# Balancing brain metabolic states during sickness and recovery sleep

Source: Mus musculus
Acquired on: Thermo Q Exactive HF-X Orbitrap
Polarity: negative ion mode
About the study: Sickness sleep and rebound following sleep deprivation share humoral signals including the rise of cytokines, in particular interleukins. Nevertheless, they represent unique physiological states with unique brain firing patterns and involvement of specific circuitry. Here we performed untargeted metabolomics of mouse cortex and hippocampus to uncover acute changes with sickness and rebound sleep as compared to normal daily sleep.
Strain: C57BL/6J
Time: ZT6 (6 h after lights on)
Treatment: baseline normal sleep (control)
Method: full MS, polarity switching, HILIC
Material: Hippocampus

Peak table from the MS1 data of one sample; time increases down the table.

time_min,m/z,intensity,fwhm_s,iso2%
3.47,159.0665,3.9e5,10,-
3.51,121.0291,4.4e6,31,-
3.53,143.1073,3.6e6,38,-
3.56,93.0010,9.2e5,148,-
3.56,263.0402,5.6e5,10,-
3.58,89.0206,2.4e6,9,-
3.60,87.0086,4.5e6,10,-
3.60,89.0284,3.6e6,6,-
3.60,109.0404,3.3e6,7,-
3.60,89.0193,2.5e6,15,-
3.60,89.0389,2.5e6,6,-
3.60,83.0249,1.9e6,6,-
3.60,145.0510,1.6e6,8,-
3.60,136.0511,1.4e6,13,-
3.60,124.0512,1.2e6,7,-
3.60,171.0666,9.3e5,4,-
3.60,76.9698,6.4e5,91,-
3.60,244.9076,3.0e5,343,-
3.62,89.2692,2.1e6,10,-
3.62,88.7800,2.0e6,10,-
3.62,139.0226,3.1e5,204,-
3.64,288.9854,3.5e5,13,-
3.66,179.0556,1.5e6,12,-
3.66,289.0366,1.1e6,18,-
3.66,377.0398,1.1e6,10,-
3.66,115.0204,5.0e5,18,-
3.66,270.9748,3.9e5,20,-
3.66,238.8890,3.7e5,4,-
3.66,88.5968,3.4e5,13,-
3.68,89.0275,3.4e6,15,-
3.68,134.0468,2.0e6,6,-
3.68,160.0610,8.5e5,16,-
3.69,178.0175,2.1e6,10,-
3.69,136.0512,3.7e5,11,-
3.69,166.0508,3.6e5,26,-
3.71,135.0448,7.3e5,11,-
3.71,279.0674,3.1e5,6,-
3.73,128.0349,3.5e6,3,-
3.73,73.0293,2.8e6,24,-
3.73,107.0604,3.2e5,4,-
3.75,187.0414,5.0e6,4,-
3.75,84.0089,1.2e6,38,-
3.75,163.0397,4.1e5,8,-
3.77,134.0468,4.7e6,6,-
3.77,103.0397,2.6e6,6,-
3.79,96.9771,4.2e5,39,-
3.79,120.0563,3.9e5,8,-
3.81,89.0314,1.8e6,6,-
3.83,128.0350,4.1e6,11,-
3.83,171.1386,1.7e6,39,-
3.84,119.0346,8.2e5,26,-
3.86,103.0398,3.8e6,9,-
3.86,143.1073,3.7e6,9,-
3.88,219.1749,3.9e6,98,-
3.88,95.9799,7.6e5,113,-
3.90,239.0433,1.1e6,12,-
3.92,101.0605,4.9e6,52,-
3.92,121.0291,4.5e6,17,-
3.92,87.0450,4.2e6,18,-
3.92,73.0293,3.3e6,11,-
3.94,76.9699,6.0e5,20,-
3.96,85.0293,1.5e6,15,-
3.98,96.9693,2.0e6,12,-
3.98,169.0172,1.4e6,10,-
3.98,417.1159,7.3e5,13,-
3.99,143.1073,3.8e6,8,-
3.99,165.0404,8.8e5,149,-
4.01,73.0293,3.0e6,7,-
4.03,121.0292,4.7e6,9,-
4.03,101.0605,4.6e6,8,-
4.03,174.0403,2.7e6,67,-
4.03,533.1853,2.6e6,13,-
4.03,96.9693,2.0e6,8,-
4.03,477.1763,1.0e6,19,-
4.03,288.0708,4.6e5,21,-
4.05,540.1748,4.2e5,16,-
4.05,223.0389,3.7e5,12,-
4.05,312.0943,3.4e5,15,-
4.05,542.1749,3.3e5,17,-
4.07,121.0517,5.0e6,3,-
4.07,163.0622,4.3e6,4,-
4.07,83.0249,4.1e6,3,-
4.07,145.0516,4.0e6,4,-
4.07,148.0513,3.8e6,4,-
4.07,134.0362,3.7e6,7,-
4.07,131.0360,3.5e6,4,-
4.07,91.0299,3.5e6,4,-
4.07,171.0671,2.8e6,4,-
4.07,120.0564,2.7e6,3,-
4.07,122.0357,2.7e6,4,-
4.07,133.0517,2.7e6,3,20
4.07,82.0409,2.6e6,4,-
4.07,157.0516,2.5e6,7,-
4.07,124.0513,2.4e6,4,-
4.07,175.0621,2.4e6,6,-
4.07,150.0669,2.2e6,3,-
4.07,147.0673,2.2e6,4,-
4.07,159.0673,2.1e6,7,-
4.07,92.0252,2.0e6,4,-
4.07,177.0778,2.0e6,6,-
4.07,118.0408,1.8e6,4,-
4.07,108.0201,1.7e6,6,-
4.07,123.0561,1.6e6,4,-
4.07,130.0408,1.6e6,4,-
4.07,110.0357,1.6e6,4,-
4.07,105.0456,1.5e6,4,-
4.07,149.0465,1.4e6,9,-
4.07,112.0513,1.4e6,16,-
4.07,162.0669,1.4e6,6,-
4.07,173.0827,1.4e6,4,-
4.07,95.0249,1.3e6,4,-
4.07,189.0777,1.3e6,4,-
4.07,161.0464,1.3e6,4,-
4.07,146.0720,1.2e6,8,-
4.07,138.0669,1.2e6,4,-
4.07,172.0625,1.1e6,6,-
4.07,173.0463,1.1e6,4,-
4.07,125.0353,1.1e6,4,-
4.07,160.0624,9.8e5,8,-
4.07,111.0197,9.8e5,4,-
4.07,121.0404,9.6e5,4,-
4.07,111.0561,8.7e5,4,-
4.07,112.0406,8.5e5,4,-
4.07,137.0353,8.5e5,4,-
4.07,152.0462,8.4e5,6,-
4.07,81.0456,8.2e5,4,-
4.07,97.0405,8.0e5,4,-
4.07,108.0565,7.5e5,8,-
4.07,184.0623,7.3e5,6,-
4.07,98.0245,7.1e5,25,-
4.07,68.0140,6.8e5,7,-
4.07,140.0462,6.6e5,4,-
4.07,134.0499,6.0e5,13,16
4.07,139.0509,6.0e5,4,-
4.07,138.0305,5.9e5,4,-
4.07,201.0775,5.8e5,4,-
4.07,158.0467,5.7e5,7,-
4.07,185.0823,5.4e5,4,-
4.07,123.0201,5.3e5,6,-
4.07,165.0778,5.1e5,9,-
4.07,113.0354,5.1e5,4,-
4.07,164.0825,4.9e5,4,-
4.07,135.0306,4.9e5,4,-
4.07,114.0194,4.6e5,4,-
4.07,127.0510,4.6e5,6,-
4.07,159.0306,4.6e5,4,-
4.07,199.0617,4.2e5,7,-
4.07,99.0198,4.1e5,4,-
4.07,82.0296,4.0e5,4,-
4.07,217.0836,4.0e5,3,-
4.07,188.0933,3.9e5,6,-
4.07,143.0350,3.6e5,7,-
4.07,185.0462,3.3e5,6,-
4.07,147.0296,3.3e5,17,-
4.07,100.0401,3.2e5,177,-
4.07,96.0089,3.2e5,4,-
4.07,94.0296,3.2e5,4,-
4.07,227.0689,3.1e5,3,-
4.11,128.0350,4.2e6,12,-
4.11,135.0438,1.7e6,15,-
4.11,541.1709,1.5e6,16,-
4.11,534.1893,4.7e5,12,-
4.13,466.1011,8.1e5,21,-
4.14,73.0293,2.9e6,4,-
4.14,448.0396,6.9e5,21,-
4.14,140.9859,3.8e5,11,-
4.16,152.0019,1.0e6,11,-
4.18,95.9799,6.6e5,11,-
4.22,128.0350,4.9e6,11,-
4.22,143.1073,3.9e6,16,-
4.22,219.1749,3.9e6,18,-
4.22,106.0408,3.0e6,7,-
4.22,129.0918,2.8e6,46,-
4.22,96.9693,1.9e6,7,-
4.22,84.0089,1.3e6,7,-
4.22,166.9932,1.1e6,11,-
4.22,93.0011,1.0e6,11,-
4.22,294.9926,7.3e5,25,-
4.22,372.9698,5.7e5,18,-
4.24,121.0291,4.7e6,16,-
4.28,112.0513,3.8e6,8,-
4.31,85.0293,1.6e6,17,-
4.31,116.0349,6.1e5,14,-
4.35,106.0407,4.9e6,5,-
4.35,91.0299,5.3e5,5,-
4.35,132.0563,4.7e5,5,-
4.37,112.0513,4.7e6,12,-
4.37,315.0844,1.0e6,16,-
4.39,96.9693,1.9e6,12,-
4.39,76.9698,6.0e5,19,-
4.41,285.0738,1.1e6,17,-
4.45,84.0089,1.3e6,17,-
4.46,143.1073,3.7e6,7,-
4.48,73.0293,3.0e6,7,-
4.48,135.9447,1.1e6,116,-
4.50,96.9693,2.1e6,6,-
4.50,155.0094,6.0e5,16,-
4.52,238.0431,3.3e5,18,-
4.54,239.0395,1.3e6,18,-
4.54,69.0344,1.0e6,6,-
